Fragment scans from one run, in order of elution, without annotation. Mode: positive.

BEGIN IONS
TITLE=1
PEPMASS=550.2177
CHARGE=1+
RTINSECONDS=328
148.9170 367
150.8600 219
166.9870 375
169.0670 224
221.0791 892
222.0461 675
222.9980 939
224.0370 379
225.0041 481
226.0201 287
227.0671 999
228.0961 504
239.0251 582
240.0281 725
241.1160 280
242.0720 354
296.0901 229
296.9910 444
298.0520 182
299.3130 398
299.9680 332
300.8430 317
302.0390 263
315.1240 229
355.9650 207
370.1721 208
372.3310 260
427.0140 310
END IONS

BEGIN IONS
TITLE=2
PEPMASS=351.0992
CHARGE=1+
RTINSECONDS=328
80.9881 132
88.0201 25
98.9891 999
101.0220 20
102.0320 20
114.9631 23
123.0520 20
142.9980 26
164.0351 19
164.9540 19
184.0770 35
202.1540 16
216.0931 45
226.0121 31
229.0180 88
232.0570 16
242.9231 26
243.7700 16
247.1470 18
273.2350 18
280.1650 16
283.8760 34
297.9800 45
301.7111 14
305.8930 20
310.9440 16
325.8450 20
334.1111 16
END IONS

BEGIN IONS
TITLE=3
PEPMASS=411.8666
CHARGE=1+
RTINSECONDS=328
86.9620 152
90.9310 850
101.0060 112
164.1211 196
164.9111 112
208.9340 233
213.9561 194
223.9920 201
225.9480 999
231.8820 142
276.0271 639
284.2071 119
288.0790 128
288.8470 230
289.2460 210
293.8600 107
297.7300 134
302.0851 232
312.1591 128
315.7910 325
328.2640 134
336.1200 102
341.8930 261
343.8031 370
361.8671 216
363.1421 156
393.9810 159
394.4701 134
END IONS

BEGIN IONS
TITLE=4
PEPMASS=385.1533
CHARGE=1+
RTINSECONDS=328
71.0800 145
73.0650 435
91.0601 243
101.0320 249
111.1400 674
129.0060 999
144.0010 265
146.9641 779
149.0860 153
163.9780 414
173.9681 127
184.0350 180
220.8940 130
224.1380 141
225.2480 148
226.1550 291
227.0231 591
228.0920 342
228.9390 144
239.9940 183
241.0600 169
242.1450 271
246.9280 646
265.1181 125
267.9430 153
285.0381 180
285.9260 130
355.1200 389
END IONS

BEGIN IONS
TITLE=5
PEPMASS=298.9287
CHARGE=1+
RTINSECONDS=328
55.0120 82
57.0350 150
81.0430 311
82.9381 113
90.9170 337
93.0050 118
95.0381 89
99.0351 88
142.1410 112
155.9200 106
163.9760 209
169.0271 213
171.0001 136
184.7941 100
199.0130 124
202.0151 146
212.9650 104
226.8500 177
229.0580 251
230.8260 999
240.1051 97
240.9270 109
248.8860 254
270.8340 227
271.1720 160
281.0480 991
282.7580 219
283.0820 157
END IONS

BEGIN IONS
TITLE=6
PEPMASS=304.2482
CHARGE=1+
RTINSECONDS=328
54.9330 31
57.0610 64
69.0810 491
70.9571 48
80.9460 77
83.1000 62
99.0850 172
104.0030 49
108.8770 35
111.1100 999
113.0100 251
116.9851 113
124.1681 49
125.0620 28
142.0100 68
143.0360 26
159.9481 33
181.0250 75
199.1441 68
202.0331 71
204.0990 54
215.1380 135
222.1081 28
233.1841 27
243.9000 50
244.9650 28
250.0410 40
274.8931 46
END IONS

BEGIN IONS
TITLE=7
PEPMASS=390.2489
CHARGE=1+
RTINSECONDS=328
87.0180 77
90.9470 82
99.0180 86
101.9710 999
123.0030 179
145.0340 93
163.9560 79
165.0620 80
171.1031 87
184.0861 182
188.9761 145
193.0750 145
202.1220 179
231.1031 194
234.2030 105
246.2640 87
249.0340 421
250.1051 99
254.1580 172
258.9550 107
266.9380 172
290.2541 593
315.9040 113
332.9590 81
340.4080 101
354.9870 269
355.3000 184
372.9400 79
END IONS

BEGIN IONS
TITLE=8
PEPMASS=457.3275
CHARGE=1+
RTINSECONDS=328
56.9961 55
62.0331 53
81.0061 122
102.0271 999
103.0170 138
123.1271 323
124.1431 111
184.1560 205
189.1780 61
202.0551 301
206.1960 73
234.1890 70
246.0870 388
247.1230 148
256.8841 65
264.9260 75
275.8750 62
284.2960 150
285.1920 400
301.9141 55
306.6931 268
317.1071 54
334.6841 196
335.2320 571
356.9590 58
357.2760 114
406.7440 143
407.3630 413
END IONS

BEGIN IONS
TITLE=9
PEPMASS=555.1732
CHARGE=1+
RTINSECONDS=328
58.0650 183
123.0940 192
150.9710 174
166.1230 256
216.1141 617
216.9780 122
223.0140 211
224.0410 215
226.9180 221
241.0061 709
241.8501 338
298.0600 999
298.8430 271
304.7310 131
305.0811 177
323.3560 174
333.9160 227
341.2590 319
350.9400 398
358.1430 133
366.8960 221
414.0890 164
419.2341 215
423.2891 388
440.1511 131
487.0070 175
509.1810 224
515.7080 126
END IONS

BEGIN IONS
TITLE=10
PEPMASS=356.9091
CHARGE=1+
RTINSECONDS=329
72.9190 72
81.0000 139
82.8880 30
84.0631 46
90.9221 999
99.0280 53
102.0860 67
115.0840 64
123.0790 144
143.0291 152
144.8890 29
158.9390 78
184.0521 77
202.1080 202
215.1391 26
216.0710 247
220.9601 983
230.7440 37
231.0730 33
245.1451 29
250.1390 159
270.8831 72
286.8690 92
287.2231 48
288.8940 210
298.9350 93
310.9241 40
341.2930 32
END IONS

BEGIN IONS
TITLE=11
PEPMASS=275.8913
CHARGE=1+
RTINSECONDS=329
58.0670 39
81.0720 61
84.9890 38
90.9160 999
98.9760 437
102.0991 46
113.0510 41
119.9370 171
122.9351 74
123.9991 66
134.9830 43
156.0740 39
163.8821 64
202.0561 78
204.1310 342
208.0760 36
208.7660 130
212.1780 47
214.0570 99
217.9410 39
221.9900 606
225.9340 77
227.0561 62
230.8860 51
240.9591 38
251.9560 44
253.0120 44
257.9831 311
END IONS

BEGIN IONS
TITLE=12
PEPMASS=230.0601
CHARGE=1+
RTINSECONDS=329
54.9180 73
57.0541 79
73.0030 105
84.1160 94
85.0611 65
86.0020 239
88.9470 222
100.0620 325
101.1030 433
106.9680 88
108.9640 86
114.9440 70
115.8810 71
130.0680 62
146.0791 101
148.0390 125
155.8880 77
163.9151 65
174.0590 148
175.9300 97
184.0611 233
186.0381 340
191.8761 63
202.0250 999
204.0830 105
212.0031 836
219.9460 75
220.2540 77
END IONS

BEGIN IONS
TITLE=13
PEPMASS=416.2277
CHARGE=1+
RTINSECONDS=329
81.1091 25
83.9730 50
85.0081 27
90.9811 22
94.9840 22
98.9770 26
102.0060 40
111.0150 26
119.0581 29
123.0760 428
129.1351 56
143.1691 20
145.1191 52
159.1071 79
160.1050 24
162.0021 57
176.1230 76
183.9461 31
202.1440 487
204.8710 20
215.7700 24
216.1521 999
242.2041 34
274.9221 34
312.1561 29
344.8411 24
345.8170 106
348.3180 18
END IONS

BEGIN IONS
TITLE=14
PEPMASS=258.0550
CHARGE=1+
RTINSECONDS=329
57.0230 95
57.9691 577
68.9080 37
83.0631 26
85.0210 54
88.0440 29
94.9510 29
98.9990 54
100.0240 30
101.0910 188
102.1040 67
103.9870 67
118.0501 59
123.0500 227
124.9980 45
158.0440 400
174.0850 114
175.9440 75
183.8990 70
185.9790 52
199.8390 50
202.0170 190
211.9470 368
213.7490 87
229.9970 999
239.8111 28
240.9050 34
248.0970 97
END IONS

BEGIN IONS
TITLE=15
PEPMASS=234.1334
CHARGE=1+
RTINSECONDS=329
56.9300 75
58.9741 70
74.8860 76
82.9210 128
84.0691 87
85.0060 122
89.0850 97
92.9440 48
98.9230 78
101.0631 104
102.0820 112
111.0100 499
117.0840 88
123.0921 83
129.0130 77
146.9910 126
155.0441 501
165.9461 41
173.0720 999
188.0670 44
190.1670 52
195.9011 76
199.2470 85
202.2290 74
205.9840 48
210.7620 55
215.9280 61
217.0410 956
END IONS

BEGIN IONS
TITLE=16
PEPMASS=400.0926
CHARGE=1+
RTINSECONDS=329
54.9810 36
56.9530 75
80.9310 47
85.9680 65
88.1021 44
101.0440 48
101.9371 44
158.8600 38
163.9590 34
166.9280 112
182.9190 107
184.0561 30
185.0030 28
199.0361 96
210.9921 46
213.0041 63
214.9910 319
221.0760 63
240.9090 395
258.9890 999
276.7580 81
277.1660 39
284.2300 27
293.3271 30
300.1890 27
329.0290 26
332.0041 35
354.2660 33
END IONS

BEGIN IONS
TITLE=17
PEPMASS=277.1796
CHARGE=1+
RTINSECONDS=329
56.9210 247
57.9621 999
80.9990 385
84.0890 358
99.0470 251
114.9640 213
123.0751 710
136.8510 119
140.1500 254
142.0040 260
144.0220 143
145.1290 226
154.9481 164
157.0151 129
159.1550 192
163.9721 195
171.0540 296
173.0070 276
180.1350 125
182.9431 125
189.2271 153
202.0570 789
204.2491 133
216.1360 431
228.1200 200
236.0730 568
258.0650 270
261.0750 176
END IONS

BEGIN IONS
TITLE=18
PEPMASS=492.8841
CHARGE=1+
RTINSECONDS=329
80.9550 31
84.0580 32
90.9980 276
123.0360 63
158.8331 57
184.1311 35
202.0980 46
216.1521 73
220.9821 480
285.2340 30
288.9380 999
296.7300 45
298.9400 160
334.8081 60
356.9100 123
366.7970 34
367.1040 36
374.6760 79
376.8550 37
378.9280 37
384.9240 31
385.7531 30
392.0951 40
392.7851 60
425.0180 194
433.0571 37
434.7940 58
451.0390 33
END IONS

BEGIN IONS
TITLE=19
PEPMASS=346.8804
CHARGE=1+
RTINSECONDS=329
61.9460 125
80.8880 999
82.9800 81
91.0370 557
102.1340 333
103.0821 194
123.0321 54
124.0820 234
129.0971 58
142.0450 52
142.9460 718
145.0751 62
163.8561 57
184.8701 47
189.0060 68
206.2370 98
207.0311 81
218.9211 60
220.9200 311
224.0660 994
225.0380 59
246.1260 197
247.1421 302
278.7630 156
279.1771 136
288.9330 62
291.2580 68
329.1291 52
END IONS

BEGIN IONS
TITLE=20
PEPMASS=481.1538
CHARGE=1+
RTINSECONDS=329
80.9491 300
91.1231 576
135.0640 280
140.8870 314
167.0770 275
208.8661 570
216.8840 421
222.9160 385
227.1060 433
241.0630 384
242.9850 488
258.8580 439
277.0951 338
286.8390 903
294.9351 284
299.2761 366
300.9151 410
333.2680 338
344.6660 288
354.9980 457
358.1470 364
359.0490 273
367.2650 482
372.1180 369
393.2020 397
413.1641 999
434.4760 293
434.8700 324
END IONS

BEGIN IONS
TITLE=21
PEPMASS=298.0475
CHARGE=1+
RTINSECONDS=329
56.9670 168
58.0321 96
71.0660 110
73.0310 260
73.9800 143
84.8871 87
89.0361 73
91.0531 515
95.0100 135
99.0511 246
108.9940 81
123.0920 185
158.8791 123
162.0141 394
164.0270 554
182.1540 152
216.1640 390
216.7651 109
225.2071 144
226.0881 422
227.0270 898
227.9990 999
229.9611 160
266.0300 73
280.0330 527
281.9400 139
283.9800 240
289.8100 74
END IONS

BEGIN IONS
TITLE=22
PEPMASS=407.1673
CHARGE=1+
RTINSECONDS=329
81.0010 242
90.9400 209
99.0650 122
102.0630 589
134.9810 445
142.9591 110
146.1131 288
167.9000 76
184.0321 98
203.0120 79
220.7860 146
226.0800 185
234.1791 84
242.9220 217
270.7520 999
284.2010 82
284.7121 78
285.1631 153
287.0320 152
288.9331 131
292.8890 448
306.7581 113
310.9790 124
334.8280 148
338.9620 498
356.8760 267
357.2870 111
361.1260 102
END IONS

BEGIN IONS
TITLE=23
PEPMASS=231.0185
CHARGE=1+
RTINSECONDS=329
56.9840 296
65.0030 331
68.9690 203
81.0371 344
82.9680 207
84.9560 223
95.1141 199
97.0051 151
102.1050 141
105.0781 459
121.0691 302
123.9121 135
129.0230 174
131.0000 261
132.9120 238
144.8711 213
146.9670 190
157.1180 276
157.8281 174
159.0630 327
161.1200 442
171.0250 225
174.8231 257
182.8771 186
185.1370 378
192.9400 273
202.9980 999
212.9870 680
END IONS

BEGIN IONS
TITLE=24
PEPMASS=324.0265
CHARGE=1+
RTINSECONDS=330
57.9380 77
59.0180 259
80.9920 330
83.9971 108
85.0420 107
86.8911 65
90.9130 90
98.9690 69
101.1001 162
101.9710 150
123.1140 377
144.9821 287
164.0920 999
183.0861 102
190.0120 103
193.9310 66
201.0740 188
202.0910 314
212.1151 73
218.0150 162
228.0751 81
245.2470 72
255.7671 97
265.9361 63
281.9431 108
295.9670 67
300.0221 76
306.0630 117
END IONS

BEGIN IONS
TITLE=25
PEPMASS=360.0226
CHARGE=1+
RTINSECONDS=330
81.0371 284
90.9550 119
99.0310 999
100.0610 535
100.9860 371
102.0311 803
105.1160 111
115.0630 177
123.1580 136
128.0530 67
142.1080 122
159.0991 375
162.9070 163
164.0231 467
216.0920 372
219.0111 211
220.0730 77
223.8091 76
227.0541 99
237.0410 88
242.1331 66
259.9630 106
260.2750 79
269.2861 75
270.9171 139
302.0350 82
326.0790 78
342.0340 270
END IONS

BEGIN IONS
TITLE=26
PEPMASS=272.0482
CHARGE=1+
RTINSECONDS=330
56.9460 88
57.9341 447
69.0161 32
80.9871 121
84.1140 98
85.1040 70
87.9770 39
91.0440 50
95.0080 45
96.9460 32
99.0611 32
101.9970 62
115.0680 80
123.1490 235
125.1350 34
143.0070 95
144.9771 99
164.0611 999
166.8951 50
190.1581 42
202.0481 110
204.0090 43
216.0190 38
219.1591 33
229.0581 39
230.0311 31
244.0541 46
254.1470 30
END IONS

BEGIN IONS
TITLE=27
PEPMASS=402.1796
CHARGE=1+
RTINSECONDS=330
54.9810 59
73.0610 151
80.9640 71
91.0021 191
98.9800 985
100.0471 388
129.0211 87
149.0450 224
150.0130 146
166.9860 242
167.9580 126
171.1580 281
185.0540 72
221.0320 354
222.0800 551
225.0230 913
226.0141 999
226.9651 109
239.0500 543
239.9960 659
281.8970 60
295.0720 221
296.0930 870
299.0360 137
300.0570 385
313.0291 64
314.1620 280
334.8360 93
END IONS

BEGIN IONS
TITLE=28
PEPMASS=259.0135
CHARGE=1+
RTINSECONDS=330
54.9441 90
56.9310 99
80.8861 80
86.1071 202
88.0551 76
98.9861 112
99.9290 107
100.9551 152
111.0990 135
115.0140 66
127.9780 91
129.1220 336
129.9730 114
140.9150 92
142.0690 120
155.0131 76
156.9160 227
158.9561 711
166.9270 347
168.8820 75
175.1111 88
182.9280 140
184.8541 134
191.0490 89
213.0130 579
215.0100 999
230.7680 66
231.2210 143
END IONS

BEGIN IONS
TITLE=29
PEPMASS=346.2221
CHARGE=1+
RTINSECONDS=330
54.9480 22
80.9760 105
88.0730 40
90.9250 83
100.0400 88
102.0780 277
103.0541 110
123.0740 79
124.0320 56
142.0430 96
142.9230 143
145.0431 35
185.1120 32
204.8551 25
205.7910 30
206.1610 154
207.1161 22
211.0650 36
217.1560 25
220.8770 26
222.1860 111
223.0180 49
224.0560 999
246.1830 95
247.1600 130
287.0211 23
290.9980 95
329.3061 34
END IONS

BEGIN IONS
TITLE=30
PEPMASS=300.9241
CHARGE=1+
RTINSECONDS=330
57.0511 98
57.9560 145
81.0130 205
85.0331 163
87.0331 153
90.9440 136
99.0480 177
102.1260 386
103.0580 113
113.0471 112
123.0810 363
124.1500 135
126.1660 218
143.0730 172
159.0030 156
193.0800 111
202.0961 247
214.9950 287
216.0610 544
217.1260 213
232.9680 258
241.9931 999
242.8570 110
250.8711 95
259.8081 124
260.1190 152
272.8390 129
282.9970 103
END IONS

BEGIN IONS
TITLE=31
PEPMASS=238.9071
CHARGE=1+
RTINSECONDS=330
55.0100 71
57.0120 59
72.9680 387
89.0830 267
90.9700 728
93.0021 59
95.0030 48
100.1300 39
105.0730 120
107.0980 27
109.0290 27
120.9460 29
122.8760 28
133.0460 47
143.0790 34
149.0291 63
151.1701 52
151.8990 28
157.0491 35
160.9071 49
163.2051 59
167.0850 26
174.9741 25
180.9121 41
196.9880 91
211.1171 55
221.1060 999
221.9100 31
END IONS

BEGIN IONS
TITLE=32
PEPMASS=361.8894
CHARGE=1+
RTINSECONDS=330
80.9290 22
82.8990 42
90.9971 999
102.0000 65
123.0030 51
124.0060 17
127.9921 21
137.9760 30
142.0320 17
143.1150 22
156.1140 29
163.9950 199
184.0371 23
208.8500 55
216.7510 26
220.8871 144
226.0040 239
232.1420 27
243.8030 39
250.1640 19
265.9020 23
268.0330 19
275.8870 51
293.7940 32
294.2390 19
311.7761 20
313.7180 18
315.9151 20
END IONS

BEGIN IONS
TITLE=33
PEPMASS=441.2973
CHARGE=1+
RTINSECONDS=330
58.0040 28
84.0941 23
99.0311 999
102.1180 312
123.1270 32
124.0490 12
128.0810 12
140.0631 108
184.1600 151
202.1350 17
216.2120 15
284.8250 24
300.8710 31
301.3660 39
301.9610 11
302.2870 17
315.0081 21
315.3360 11
341.1600 159
341.8730 22
344.9001 20
352.0401 377
380.1841 14
423.3300 10
END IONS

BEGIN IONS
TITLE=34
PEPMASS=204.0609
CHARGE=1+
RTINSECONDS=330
54.9351 999
56.9680 94
57.9841 48
88.0621 207
98.9280 71
119.0070 96
121.0860 50
124.0410 105
125.0370 82
143.0870 62
145.9651 68
147.0890 63
148.0790 519
150.0340 360
151.9670 157
158.0671 61
159.9721 127
166.0120 139
167.9490 839
169.8871 52
174.0980 282
183.0761 85
185.9630 61
187.9950 100
189.1270 40
191.9070 57
196.0541 49
204.0570 598
END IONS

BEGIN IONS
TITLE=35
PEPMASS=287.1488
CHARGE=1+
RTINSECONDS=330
54.9320 218
57.0291 85
69.0060 185
73.0320 216
81.0250 144
82.8830 254
86.0070 155
90.9541 304
99.1011 999
102.0741 66
111.0350 322
117.0540 141
144.9771 115
158.8181 152
161.9420 118
166.9700 321
177.0271 62
182.9771 84
185.0660 83
187.1420 124
188.9070 210
209.1090 82
213.0340 161
214.8730 120
215.2130 179
218.1720 62
219.2250 85
268.8900 203
END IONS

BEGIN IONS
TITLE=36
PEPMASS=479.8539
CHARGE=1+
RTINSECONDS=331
90.9701 377
123.9370 149
158.8491 155
216.2610 167
222.9900 229
224.9200 185
225.8020 270
241.2451 214
242.1110 204
275.8460 999
285.1820 154
293.9201 191
297.0781 170
300.9971 272
325.7440 364
326.0820 295
335.3101 211
338.1091 182
338.8730 222
341.1690 158
343.8260 424
348.1941 366
370.9911 183
372.8960 188
412.0950 393
412.4861 263
429.8651 156
457.1781 165
END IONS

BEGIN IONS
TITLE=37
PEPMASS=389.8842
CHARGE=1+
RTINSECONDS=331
90.9500 999
102.0511 555
123.1430 206
142.0780 189
143.0670 200
165.0420 98
187.0550 122
188.9181 154
192.1451 105
202.0520 186
221.0580 93
223.0901 116
225.8480 288
240.8801 104
246.2871 133
248.7760 284
249.0960 273
259.1901 152
266.9541 327
271.1800 88
275.9141 213
302.0660 235
311.8710 125
316.1830 88
318.1631 139
321.9380 95
355.2721 102
361.8690 164
END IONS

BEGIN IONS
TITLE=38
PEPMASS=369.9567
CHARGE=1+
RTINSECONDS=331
73.0620 31
80.9520 57
90.9550 203
149.0401 652
150.0580 399
163.9860 35
167.0121 713
168.0211 334
169.0191 24
170.9761 33
202.0231 37
217.8270 65
226.2380 57
228.1620 25
228.8760 56
229.2490 29
281.0970 30
282.1090 244
283.0141 36
284.0230 60
298.0041 28
298.8980 327
299.9620 999
300.7010 27
302.0360 61
312.0991 37
324.9540 38
327.9760 98
END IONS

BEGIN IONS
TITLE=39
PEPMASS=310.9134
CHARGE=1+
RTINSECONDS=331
56.9030 14
64.9600 20
72.9420 216
82.9381 22
91.0440 225
97.0740 12
101.0040 20
103.0171 19
107.0460 50
158.9380 12
165.1130 13
174.9851 41
184.8020 42
202.8951 14
206.8040 12
208.8971 31
221.1260 789
225.0120 445
227.0680 122
230.9690 25
238.2500 78
239.0110 999
242.9680 200
251.2271 12
252.9251 40
270.8500 30
283.0441 23
293.0410 14
END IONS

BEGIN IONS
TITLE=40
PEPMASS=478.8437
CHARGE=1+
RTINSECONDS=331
73.0970 309
80.9490 575
90.8970 560
123.0900 451
149.0830 399
158.9380 356
167.0670 314
216.9450 926
220.8830 345
227.1920 999
228.0750 391
236.9980 379
274.8721 465
282.9011 375
284.8181 309
290.0650 273
297.3130 436
301.0370 565
334.7801 664
337.8831 480
343.0670 398
358.7721 365
362.9070 410
370.9700 524
378.7380 358
410.7330 468
428.7061 688
433.0500 289
END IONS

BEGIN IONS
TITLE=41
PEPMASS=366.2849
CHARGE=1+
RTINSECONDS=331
56.9180 999
86.0790 89
88.0550 175
90.9070 83
99.0810 298
101.0950 145
102.0310 157
123.1120 210
142.0401 436
146.0821 153
156.9621 418
162.1510 212
164.1180 198
168.8021 181
175.9470 131
181.9410 88
223.9690 110
225.0750 359
226.9531 105
229.1410 91
239.8740 83
242.0821 116
250.2060 167
324.0291 199
325.8351 110
338.0271 86
346.2530 163
347.8750 155
END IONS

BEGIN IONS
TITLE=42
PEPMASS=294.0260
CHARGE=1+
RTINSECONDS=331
57.0330 40
58.0410 51
62.0360 24
81.0970 83
91.0530 82
101.0000 99
102.1040 142
103.0810 25
114.9901 25
123.1061 104
142.9521 38
146.0151 29
152.8560 54
157.0410 30
158.8741 34
162.1110 37
164.0670 999
171.0481 50
202.1370 137
203.1790 109
217.9521 31
225.9650 74
229.8930 29
236.0871 26
238.0610 26
246.0780 30
266.2430 25
275.9610 38
END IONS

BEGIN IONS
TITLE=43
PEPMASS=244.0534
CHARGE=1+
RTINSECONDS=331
54.9331 811
57.0290 86
61.9841 56
72.9181 231
80.9400 123
83.0751 865
84.0820 43
84.9710 999
87.0130 178
101.1090 80
102.1300 328
103.0470 235
104.0461 149
111.9720 83
123.0880 141
124.0981 76
129.9060 49
144.0720 326
157.9950 72
159.8950 304
164.0290 888
169.8770 44
187.9440 76
202.0400 164
203.0440 58
215.9590 139
226.0200 342
234.0720 50
END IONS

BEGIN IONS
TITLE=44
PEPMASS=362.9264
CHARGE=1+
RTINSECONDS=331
57.0161 70
57.9320 97
61.9570 15
80.9900 74
84.0600 31
90.9451 999
98.9920 26
102.0780 122
123.0920 110
140.1470 31
148.9720 123
158.9440 664
164.9900 16
171.0750 54
184.0690 32
193.2121 22
202.0331 69
212.1910 48
226.9140 100
239.9690 22
258.0581 22
269.2100 24
284.3280 15
295.0730 46
303.0821 16
304.7800 25
312.7160 99
341.1920 20
END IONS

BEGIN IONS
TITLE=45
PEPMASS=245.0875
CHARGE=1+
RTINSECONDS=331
54.9160 44
70.0860 13
72.9791 18
83.0260 36
84.1200 85
84.9950 63
86.0741 15
87.0331 16
99.0091 75
100.0731 18
101.9980 32
139.9611 24
144.0640 21
144.9500 33
161.0261 32
162.8920 29
164.9170 46
165.9591 21
171.0760 13
173.8580 18
184.9891 14
201.9650 40
203.1801 19
204.0390 999
207.0640 22
217.1390 39
222.0410 797
227.0460 38
END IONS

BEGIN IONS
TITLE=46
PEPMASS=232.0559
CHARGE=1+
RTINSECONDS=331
56.8890 72
84.9721 48
85.9990 124
90.8870 116
98.9920 80
100.1200 83
104.9780 22
124.0940 25
145.0640 30
147.9231 102
149.9030 112
151.9141 31
159.9550 27
164.0081 21
166.0630 59
173.9640 90
175.0791 31
175.8741 140
186.0611 56
190.9860 47
193.9691 163
202.0991 77
203.9760 999
206.0450 215
208.9130 59
212.0240 24
222.0531 130
229.9500 118
END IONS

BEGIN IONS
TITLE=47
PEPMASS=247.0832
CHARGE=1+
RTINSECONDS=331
54.9270 56
56.9370 61
59.0260 32
64.8990 33
68.9760 48
80.9381 38
82.9310 26
86.0010 43
100.0551 326
102.9870 25
109.0390 45
115.0000 51
123.0980 40
135.1010 39
162.9851 27
164.9531 26
167.9820 92
174.0541 29
175.0720 29
177.0620 40
187.1060 29
203.9660 97
206.1190 27
218.7480 37
219.1430 57
224.0771 999
224.7611 31
229.1201 66
END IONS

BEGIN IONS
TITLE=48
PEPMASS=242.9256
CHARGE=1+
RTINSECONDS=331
54.9170 55
56.9841 120
57.9720 44
62.0070 124
67.0150 46
81.0960 200
83.0801 22
85.0250 112
95.0390 32
99.0290 16
101.0610 23
102.0991 999
113.1220 33
116.1030 16
123.1141 381
126.9800 19
128.0280 47
143.0370 97
144.9951 99
158.9030 26
162.0181 25
164.8380 40
184.1810 37
193.0680 145
202.0990 398
215.0890 28
217.0540 31
220.0180 50
END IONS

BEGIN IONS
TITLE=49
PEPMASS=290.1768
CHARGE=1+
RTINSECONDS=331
56.9001 70
57.9670 122
81.0150 300
84.0601 119
84.9510 63
91.0350 414
92.0301 130
95.0620 122
99.9731 52
109.1320 54
123.1510 263
142.9100 129
145.0021 136
148.0480 672
149.0020 999
163.9270 120
166.0750 663
167.0040 583
168.0271 132
173.1490 66
184.0870 69
188.2331 50
202.1220 637
202.9950 55
221.8720 153
228.1380 68
272.0240 61
290.1810 483
END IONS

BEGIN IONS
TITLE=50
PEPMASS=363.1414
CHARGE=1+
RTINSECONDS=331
56.9660 184
57.9710 129
81.0270 257
91.0350 999
91.9750 121
99.0210 224
100.0400 194
102.0081 221
137.0930 163
142.0511 151
149.0820 413
149.9111 403
158.9620 469
159.9380 217
163.9620 140
165.1480 134
184.0050 127
201.9280 102
223.0721 613
224.2330 96
227.9900 197
241.0021 231
264.0430 262
307.9181 119
310.2141 141
313.8660 136
318.1970 178
345.7540 92
END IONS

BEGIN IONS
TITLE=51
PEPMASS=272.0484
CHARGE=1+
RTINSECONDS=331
54.9921 81
57.9170 85
59.9871 49
74.0490 83
82.9280 129
90.9391 230
99.0350 61
100.0350 73
102.0621 58
124.0260 51
132.9620 129
142.0790 182
155.0110 55
164.0970 632
173.9431 137
175.8420 45
190.0690 52
202.0680 999
203.1041 61
203.8730 75
204.2310 55
220.0450 584
226.9641 51
228.0710 61
229.9671 99
232.7341 117
255.9010 69
263.8980 45
END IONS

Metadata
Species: Homo sapiens
Mass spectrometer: Orbitrap Eclipse
This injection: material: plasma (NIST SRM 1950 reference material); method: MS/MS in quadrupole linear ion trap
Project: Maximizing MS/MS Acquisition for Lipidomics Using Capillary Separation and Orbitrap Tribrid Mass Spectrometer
